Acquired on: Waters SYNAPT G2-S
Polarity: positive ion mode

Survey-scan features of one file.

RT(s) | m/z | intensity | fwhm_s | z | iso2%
319 | 830.997 | 5.5e2 | 7 | - | -
319 | 810.507 | 5.0e2 | 13 | - | -
320 | 593.332 | 9.6e2 | 7 | 1 | -
320 | 718.979 | 9.5e2 | 6 | - | -
320 | 755.005 | 5.8e2 | 6 | - | -
320 | 353.119 | 5.0e2 | 4 | - | -
320 | 740.046 | 4.8e2 | 8 | - | -
321 | 226.046 | 1.5e3 | 7 | - | -
321 | 800.984 | 8.6e2 | 6 | - | -
321 | 384.066 | 7.9e2 | 5 | - | -
321 | 720.013 | 7.0e2 | 8 | - | -
321 | 256.054 | 5.3e2 | 8 | - | -
321 | 590.993 | 4.8e2 | 8 | - | -
322 | 802.521 | 2.4e3 | 6 | 1 | -
322 | 636.977 | 9.2e2 | 8 | - | -
322 | 761.521 | 8.7e2 | 9 | - | -
322 | 836.549 | 8.4e2 | 3 | - | -
322 | 814.000 | 7.2e2 | 10 | - | -
322 | 818.973 | 6.6e2 | 13 | - | -
322 | 837.002 | 5.8e2 | 15 | - | -
322 | 835.509 | 5.5e2 | 8 | - | -
323 | 256.068 | 1.0e3 | 7 | - | -
323 | 649.062 | 1.0e3 | 7 | - | -
323 | 652.057 | 9.1e2 | 8 | - | -
323 | 720.020 | 8.3e2 | 8 | - | -
323 | 403.051 | 7.7e2 | 5 | - | -
323 | 575.029 | 5.9e2 | 13 | - | -
325 | 324.042 | 2.2e3 | 6 | - | -
325 | 793.514 | 1.7e3 | 11 | 1 | -
325 | 835.018 | 1.5e3 | 6 | 2 | -
325 | 570.051 | 1.2e3 | 7 | - | -
325 | 752.513 | 1.2e3 | 7 | - | -
325 | 816.064 | 8.1e2 | 7 | - | -
325 | 794.019 | 6.9e2 | 11 | - | -
325 | 734.060 | 5.7e2 | 12 | - | -
325 | 664.999 | 5.6e2 | 13 | - | -
325 | 488.048 | 5.5e2 | 7 | - | -
325 | 321.048 | 4.9e2 | 14 | - | -
326 | 160.035 | 2.6e3 | 6 | - | -
326 | 785.014 | 1.6e3 | 5 | - | -
326 | 185.961 | 1.6e3 | 6 | - | -
326 | 126.022 | 1.5e3 | 6 | - | -
326 | 660.971 | 1.5e3 | 3 | - | -
326 | 349.967 | 1.2e3 | 6 | - | -
326 | 635.046 | 1.1e3 | 6 | - | -
326 | 513.974 | 8.3e2 | 7 | - | -
326 | 818.509 | 6.9e2 | 8 | - | -
326 | 799.051 | 5.2e2 | 11 | - | -
327 | 185.031 | 1.5e3 | 11 | - | -
327 | 793.997 | 8.6e2 | 7 | - | -
327 | 636.159 | 8.1e2 | 6 | - | -
327 | 767.968 | 7.4e2 | 9 | - | -
327 | 532.177 | 7.2e2 | 6 | - | -
327 | 718.163 | 6.1e2 | 7 | - | -
327 | 685.966 | 5.8e2 | 12 | - | -
327 | 472.153 | 5.6e2 | 7 | - | -
327 | 554.158 | 5.4e2 | 7 | - | -
327 | 309.058 | 5.1e2 | 9 | - | -
328 | 450.172 | 2.7e3 | 5 | - | -
328 | 263.074 | 1.4e3 | 7 | - | -
328 | 203.054 | 1.1e3 | 11 | - | -
328 | 835.027 | 1.0e3 | 9 | - | -
328 | 821.039 | 5.8e2 | 6 | - | -
328 | 614.176 | 4.9e2 | 8 | - | -
328 | 774.019 | 4.8e2 | 10 | - | -
329 | 702.977 | 2.5e3 | 4 | - | -
329 | 128.954 | 2.5e3 | 6 | - | -
329 | 620.974 | 2.5e3 | 5 | - | -
329 | 292.961 | 2.3e3 | 6 | - | -
329 | 359.031 | 1.9e3 | 4 | - | -
329 | 463.017 | 1.4e3 | 4 | - | -
329 | 538.969 | 1.4e3 | 5 | 1 | -
329 | 370.052 | 1.3e3 | 5 | - | -
329 | 177.014 | 1.2e3 | 5 | - | -
329 | 545.020 | 1.2e3 | 5 | - | -
329 | 807.071 | 1.1e3 | 5 | - | -
329 | 489.146 | 1.1e3 | 3 | - | -
329 | 276.094 | 1.0e3 | 10 | - | -
329 | 456.968 | 9.6e2 | 5 | - | -
329 | 627.023 | 9.5e2 | 4 | - | -
329 | 433.146 | 9.5e2 | 13 | - | -
329 | 374.964 | 8.5e2 | 7 | - | -
329 | 531.986 | 8.1e2 | 6 | - | -
329 | 299.011 | 6.4e2 | 7 | - | -
329 | 286.973 | 6.3e2 | 7 | - | -
329 | 595.046 | 6.3e2 | 8 | - | -
329 | 317.111 | 6.2e2 | 8 | - | -
329 | 583.046 | 6.1e2 | 4 | - | -
329 | 837.020 | 5.7e2 | 6 | - | -
329 | 725.079 | 5.6e2 | 4 | - | -
329 | 606.017 | 5.5e2 | 5 | - | -
329 | 513.044 | 5.0e2 | 9 | - | -
330 | 397.058 | 2.6e3 | 6 | - | -
330 | 338.021 | 2.0e3 | 5 | 1 | -
330 | 561.065 | 1.9e3 | 6 | - | -
330 | 315.055 | 1.7e3 | 7 | - | -
330 | 467.163 | 1.6e3 | 5 | - | -
330 | 502.028 | 1.3e3 | 5 | - | -
330 | 584.031 | 1.2e3 | 5 | - | -
330 | 830.043 | 1.1e3 | 4 | - | -
330 | 248.150 | 1.1e3 | 5 | - | -
330 | 593.330 | 1.1e3 | 6 | 1 | -
330 | 379.122 | 9.2e2 | 6 | - | -
330 | 509.003 | 8.5e2 | 5 | - | -
330 | 725.065 | 8.4e2 | 9 | - | -
330 | 442.006 | 7.8e2 | 4 | - | -
330 | 481.157 | 7.6e2 | 6 | - | -
330 | 524.011 | 7.4e2 | 5 | - | -
330 | 291.093 | 7.0e2 | 4 | - | -
330 | 349.039 | 6.7e2 | 11 | - | -
330 | 206.042 | 6.7e2 | 14 | - | -
330 | 755.011 | 6.4e2 | 5 | - | -
330 | 327.117 | 6.0e2 | 10 | - | -
330 | 373.052 | 5.7e2 | 8 | - | -
330 | 675.045 | 5.0e2 | 4 | - | -
331 | 278.000 | 1.6e3 | 5 | - | -
331 | 141.067 | 1.4e3 | 5 | - | -
331 | 195.996 | 1.2e3 | 4 | - | -
331 | 602.042 | 1.1e3 | 5 | - | -
331 | 331.125 | 1.1e3 | 5 | - | -
331 | 666.033 | 1.0e3 | 4 | - | -
331 | 383.041 | 1.0e3 | 4 | - | -
331 | 520.040 | 9.9e2 | 6 | - | -
331 | 256.019 | 9.1e2 | 5 | - | -
331 | 591.006 | 9.1e2 | 6 | - | -
331 | 299.072 | 7.7e2 | 6 | - | -
331 | 223.055 | 7.3e2 | 7 | - | -
331 | 511.041 | 5.7e2 | 8 | - | -
331 | 208.039 | 5.5e2 | 6 | - | -
331 | 205.057 | 5.5e2 | 11 | - | -
332 | 219.036 | 2.4e3 | 8 | - | -
332 | 180.991 | 2.1e3 | 6 | - | -
332 | 274.028 | 1.2e3 | 5 | - | -
332 | 162.014 | 1.2e3 | 5 | - | -
332 | 344.998 | 1.1e3 | 5 | - | -
332 | 262.995 | 1.0e3 | 6 | - | -
332 | 356.032 | 1.0e3 | 5 | - | -
332 | 158.020 | 1.0e3 | 9 | - | -
332 | 116.993 | 9.3e2 | 5 | - | -
332 | 309.144 | 7.6e2 | 4 | - | -
332 | 194.044 | 6.8e2 | 8 | - | -
332 | 300.948 | 6.3e2 | 5 | - | -
332 | 673.012 | 5.9e2 | 4 | - | -
332 | 235.010 | 5.5e2 | 18 | - | -
332 | 201.025 | 5.1e2 | 8 | - | -
333 | 249.026 | 2.0e3 | 14 | - | -
333 | 369.106 | 1.1e3 | 5 | - | -
333 | 331.038 | 1.0e3 | 7 | - | -
333 | 218.052 | 1.0e3 | 10 | - | -
333 | 144.928 | 6.6e2 | 11 | - | -
333 | 207.999 | 6.4e2 | 4 | - | -
333 | 347.123 | 6.0e2 | 7 | - | -
333 | 329.050 | 5.2e2 | 6 | - | -
334 | 325.141 | 1.3e3 | 5 | - | -
334 | 331.042 | 1.2e3 | 9 | - | -
334 | 233.066 | 1.1e3 | 8 | - | -
334 | 289.115 | 5.6e2 | 9 | - | -
335 | 251.138 | 1.6e3 | 12 | 1 | -
335 | 248.099 | 1.3e3 | 10 | - | -
335 | 114.055 | 5.9e2 | 26 | - | -
335 | 276.146 | 5.5e2 | 13 | - | -
335 | 433.122 | 5.1e2 | 11 | - | -
335 | 317.122 | 4.9e2 | 11 | - | -
336 | 226.118 | 1.7e3 | 6 | - | -
336 | 431.098 | 1.0e3 | 6 | - | -
336 | 263.138 | 1.0e3 | 13 | 1 | -
336 | 190.046 | 8.9e2 | 8 | - | -
336 | 307.067 | 7.5e2 | 9 | - | -
336 | 453.082 | 6.5e2 | 8 | - | -
336 | 486.502 | 6.5e2 | 43 | - | -
336 | 258.024 | 6.3e2 | 12 | - | -
336 | 217.069 | 5.0e2 | 12 | - | -
337 | 255.067 | 1.1e3 | 9 | - | -
337 | 220.070 | 1.0e3 | 11 | - | -
337 | 174.088 | 8.4e2 | 23 | - | -
337 | 411.138 | 8.3e2 | 4 | - | -
337 | 242.091 | 8.0e2 | 5 | - | -
337 | 144.048 | 7.8e2 | 10 | - | -
337 | 182.059 | 6.5e2 | 10 | - | -
337 | 364.100 | 6.3e2 | 6 | - | -
338 | 337.091 | 1.3e3 | 8 | - | -
338 | 427.138 | 1.3e3 | 6 | 1 | -
338 | 166.086 | 1.2e3 | 10 | - | -
338 | 514.536 | 1.2e3 | 12 | 1 | -
338 | 227.128 | 1.0e3 | 7 | - | -
338 | 209.118 | 9.2e2 | 12 | - | -
338 | 267.112 | 8.3e2 | 9 | - | -
338 | 779.156 | 7.5e2 | 6 | - | -
338 | 256.090 | 5.8e2 | 7 | - | -
338 | 191.108 | 5.6e2 | 6 | - | -
339 | 293.065 | 2.6e3 | 10 | - | -
339 | 255.135 | 2.2e3 | 11 | 1 | -
339 | 258.133 | 8.9e2 | 8 | - | -
339 | 274.107 | 6.8e2 | 6 | - | -
341 | 348.068 | 9.0e2 | 7 | - | -
342 | 341.026 | 2.6e3 | 6 | - | -
342 | 157.061 | 1.4e3 | 8 | - | -
342 | 378.981 | 1.3e3 | 5 | 1 | -
342 | 111.055 | 1.0e3 | 7 | - | -
342 | 132.045 | 6.8e2 | 7 | - | -
342 | 164.995 | 6.1e2 | 8 | - | -
342 | 221.003 | 6.1e2 | 8 | - | -
342 | 199.021 | 6.0e2 | 6 | - | -
343 | 123.055 | 2.6e3 | 7 | 1 | -
343 | 187.045 | 1.8e3 | 9 | - | -
343 | 262.037 | 1.3e3 | 4 | - | -
343 | 141.065 | 1.2e3 | 4 | - | -
343 | 201.073 | 1.2e3 | 5 | - | -
343 | 216.032 | 1.1e3 | 7 | - | -
343 | 186.087 | 1.1e3 | 6 | - | -
343 | 136.075 | 6.6e2 | 5 | - | -
343 | 238.075 | 5.8e2 | 10 | - | -
344 | 373.273 | 1.5e3 | 6 | 1 | -
344 | 181.037 | 1.1e3 | 11 | - | -
344 | 593.326 | 1.1e3 | 6 | 1 | -
344 | 307.136 | 9.6e2 | 6 | - | -
344 | 458.466 | 8.5e2 | 7 | - | -
344 | 333.141 | 7.5e2 | 6 | - | -
344 | 197.052 | 6.9e2 | 8 | - | -
344 | 238.074 | 6.5e2 | 10 | - | -
344 | 609.299 | 6.1e2 | 6 | - | -
344 | 779.145 | 5.5e2 | 8 | 1 | -
345 | 382.049 | 1.1e3 | 9 | 1 | -
345 | 203.019 | 9.4e2 | 9 | - | -
345 | 323.110 | 7.9e2 | 8 | - | -
345 | 219.035 | 7.8e2 | 10 | - | -
345 | 223.068 | 5.8e2 | 6 | - | -
345 | 227.102 | 5.3e2 | 24 | - | -
345 | 267.138 | 4.8e2 | 8 | - | -
346 | 184.036 | 1.9e3 | 10 | - | -
346 | 254.110 | 1.6e3 | 6 | - | -
346 | 398.023 | 1.3e3 | 6 | 1 | -
346 | 132.101 | 8.7e2 | 8 | - | -
346 | 146.117 | 7.2e2 | 7 | - | -
346 | 361.070 | 6.5e2 | 7 | - | -
346 | 413.999 | 6.3e2 | 4 | - | -
346 | 278.051 | 4.9e2 | 9 | - | -
347 | 240.095 | 2.4e3 | 8 | - | -
347 | 240.122 | 1.6e3 | 6 | - | -
347 | 221.128 | 1.4e3 | 6 | - | -
347 | 100.075 | 6.7e2 | 9 | - | -
347 | 262.077 | 5.4e2 | 8 | - | -
347 | 270.085 | 5.3e2 | 5 | - | -
347 | 242.101 | 5.2e2 | 5 | - | -
347 | 727.359 | 5.2e2 | 6 | - | -
347 | 187.108 | 4.8e2 | 17 | - | -
348 | 269.110 | 1.4e3 | 6 | - | -
348 | 146.081 | 8.3e2 | 9 | - | -
348 | 277.153 | 7.6e2 | 5 | - | -
348 | 348.992 | 6.6e2 | 8 | - | -
349 | 304.164 | 2.5e3 | 8 | 1 | -
349 | 252.064 | 1.3e3 | 5 | - | -
349 | 186.106 | 5.4e2 | 9 | - | -
350 | 194.042 | 9.8e2 | 6 | - | -
350 | 121.039 | 5.4e2 | 4 | - | -
351 | 279.169 | 1.0e3 | 11 | - | -
351 | 227.042 | 9.8e2 | 6 | - | -
351 | 264.999 | 9.3e2 | 8 | - | -
351 | 246.162 | 7.9e2 | 12 | - | -
352 | 229.129 | 1.4e3 | 9 | - | -
352 | 166.097 | 1.3e3 | 8 | - | -
353 | 152.082 | 2.6e3 | 5 | - | -
353 | 156.076 | 1.9e3 | 5 | - | -
353 | 253.129 | 1.2e3 | 7 | - | -
353 | 180.076 | 9.9e2 | 5 | - | -
353 | 220.068 | 8.3e2 | 5 | - | -
354 | 204.032 | 7.6e2 | 7 | - | -
354 | 290.122 | 6.8e2 | 24 | - | -
355 | 222.043 | 8.6e2 | 8 | - | -
355 | 307.099 | 7.6e2 | 22 | - | -
355 | 383.093 | 5.8e2 | 10 | - | -
355 | 459.136 | 5.5e2 | 12 | - | -
357 | 515.532 | 5.4e2 | 22 | - | -
358 | 283.139 | 2.6e3 | 18 | 1 | -
358 | 153.041 | 2.3e3 | 6 | - | -
358 | 136.014 | 7.3e2 | 6 | - | -
358 | 307.065 | 7.3e2 | 5 | - | -
358 | 252.158 | 7.0e2 | 7 | - | -
358 | 323.038 | 6.8e2 | 6 | - | -
358 | 196.097 | 6.5e2 | 14 | - | -
358 | 125.071 | 6.0e2 | 16 | - | -
358 | 134.096 | 6.0e2 | 12 | - | -
358 | 282.180 | 5.8e2 | 12 | - | -
358 | 120.011 | 4.9e2 | 8 | - | -
359 | 413.122 | 1.4e3 | 6 | 1 | -
359 | 204.134 | 1.2e3 | 5 | - | -
359 | 238.074 | 1.1e3 | 7 | 1 | -
359 | 239.138 | 1.0e3 | 10 | - | -
359 | 200.103 | 9.7e2 | 6 | - | -
359 | 343.062 | 9.6e2 | 13 | - | -
359 | 209.127 | 9.3e2 | 27 | - | -
359 | 305.112 | 7.9e2 | 9 | - | -
359 | 381.173 | 6.7e2 | 14 | - | -
359 | 397.148 | 6.7e2 | 8 | - | -
359 | 104.070 | 6.5e2 | 6 | - | -
359 | 270.063 | 5.3e2 | 7 | - | -
359 | 359.036 | 5.0e2 | 9 | - | -
360 | 144.102 | 1.6e3 | 21 | - | -
360 | 127.050 | 1.2e3 | 5 | - | -
360 | 280.165 | 9.6e2 | 20 | 1 | -
360 | 290.149 | 8.0e2 | 17 | - | -
360 | 192.068 | 6.7e2 | 5 | - | -
360 | 256.165 | 6.0e2 | 11 | - | -
360 | 303.113 | 5.3e2 | 14 | - | -
360 | 230.112 | 5.2e2 | 10 | - | -
360 | 779.148 | 5.1e2 | 7 | 1 | -
360 | 321.084 | 5.0e2 | 5 | - | -
360 | 224.091 | 4.8e2 | 9 | - | -
361 | 184.036 | 2.4e3 | 6 | 1 | -
361 | 223.107 | 1.4e3 | 8 | - | -
361 | 323.111 | 1.0e3 | 5 | - | -
361 | 303.110 | 6.4e2 | 13 | - | -
361 | 307.137 | 6.2e2 | 6 | - | -
361 | 759.219 | 5.9e2 | 14 | - | -
361 | 272.076 | 5.6e2 | 5 | - | -
361 | 227.138 | 5.0e2 | 21 | - | -
362 | 256.069 | 2.1e3 | 5 | - | -
362 | 200.010 | 1.5e3 | 6 | - | -
362 | 223.068 | 1.1e3 | 4 | - | -
362 | 269.124 | 8.8e2 | 8 | - | -
362 | 159.028 | 7.7e2 | 7 | - | -
362 | 306.048 | 6.6e2 | 10 | - | -
363 | 190.118 | 2.2e3 | 17 | - | -
363 | 204.068 | 1.2e3 | 9 | - | -
363 | 197.053 | 1.0e3 | 5 | - | -
363 | 159.076 | 8.9e2 | 5 | - | -
363 | 335.094 | 7.2e2 | 11 | - | -
363 | 461.259 | 6.4e2 | 8 | - | -
363 | 760.217 | 6.1e2 | 12 | 1 | -
363 | 245.149 | 5.4e2 | 8 | - | -
363 | 832.236 | 5.4e2 | 18 | 1 | 84
363 | 199.107 | 5.0e2 | 7 | - | -
363 | 158.117 | 4.9e2 | 13 | - | -
363 | 481.179 | 4.8e2 | 6 | - | -
364 | 155.081 | 1.6e3 | 13 | - | -
364 | 758.216 | 9.0e2 | 13 | - | -
364 | 265.153 | 7.8e2 | 9 | - | -
364 | 347.069 | 7.2e2 | 10 | 1 | -
364 | 262.127 | 6.8e2 | 28 | - | -
364 | 298.092 | 5.5e2 | 5 | - | -
364 | 167.071 | 4.8e2 | 8 | - | -
365 | 685.202 | 8.2e2 | 21 | - | -
365 | 155.043 | 6.2e2 | 6 | - | -
365 | 686.197 | 5.6e2 | 21 | 1 | -
366 | 309.095 | 2.5e3 | 6 | 1 | 13
366 | 173.092 | 7.9e2 | 10 | - | -
367 | 113.023 | 1.8e3 | 7 | 1 | -
367 | 311.037 | 1.8e3 | 5 | - | -
367 | 253.129 | 1.2e3 | 5 | - | -
367 | 346.054 | 1.1e3 | 8 | - | -
367 | 327.010 | 8.3e2 | 8 | - | -
367 | 273.144 | 6.9e2 | 7 | - | -
367 | 104.042 | 6.6e2 | 8 | - | -
367 | 348.992 | 6.5e2 | 4 | - | -
367 | 275.160 | 4.8e2 | 18 | - | -
369 | 152.056 | 2.2e3 | 9 | - | -
369 | 334.175 | 8.2e2 | 7 | - | -
369 | 168.065 | 6.2e2 | 9 | - | -
370 | 261.123 | 2.2e3 | 7 | - | -
370 | 136.048 | 1.1e3 | 19 | - | -
370 | 154.058 | 5.3e2 | 9 | - | -
371 | 170.032 | 8.0e2 | 21 | - | -
373 | 397.147 | 6.8e2 | 6 | - | -
373 | 335.108 | 6.1e2 | 7 | - | -
373 | 189.123 | 4.8e2 | 7 | - | -
374 | 281.098 | 6.2e2 | 8 | 1 | -
375 | 239.138 | 9.8e2 | 7 | - | -
375 | 202.071 | 9.4e2 | 8 | - | -
375 | 382.109 | 8.8e2 | 9 | - | -
375 | 134.096 | 6.8e2 | 5 | - | -
375 | 112.050 | 5.3e2 | 7 | - | -
376 | 265.154 | 1.4e3 | 8 | - | -
376 | 204.069 | 1.2e3 | 7 | 1 | -
376 | 143.033 | 9.4e2 | 15 | - | -
376 | 306.047 | 7.8e2 | 5 | - | -
376 | 145.049 | 6.5e2 | 7 | - | -
377 | 251.138 | 7.6e2 | 10 | - | -
378 | 447.090 | 1.3e3 | 7 | 1 | 10
378 | 154.134 | 1.0e3 | 15 | - | -
379 | 198.123 | 1.2e3 | 18 | 1 | -
380 | 173.092 | 8.5e2 | 6 | - | -
380 | 461.260 | 7.3e2 | 6 | - | -
380 | 298.092 | 5.4e2 | 6 | - | -
381 | 525.286 | 6.8e2 | 5 | - | -
381 | 394.214 | 5.9e2 | 6 | - | -
381 | 525.280 | 5.5e2 | 11 | 1 | -
382 | 114.066 | 1.9e3 | 17 | - | -
382 | 346.053 | 9.5e2 | 8 | - | -
382 | 133.073 | 8.7e2 | 17 | - | -
382 | 115.050 | 7.5e2 | 9 | - | -
383 | 203.139 | 5.8e2 | 7 | - | -
384 | 244.129 | 1.4e3 | 9 | 1 | -
384 | 217.154 | 9.4e2 | 11 | - | -
384 | 264.159 | 8.5e2 | 5 | - | -
384 | 395.095 | 7.6e2 | 16 | - | -
384 | 168.066 | 6.9e2 | 6 | - | -
385 | 346.222 | 8.2e2 | 10 | - | -
386 | 281.099 | 8.3e2 | 6 | - | -
386 | 266.150 | 7.6e2 | 6 | - | -
386 | 310.175 | 6.8e2 | 10 | - | -
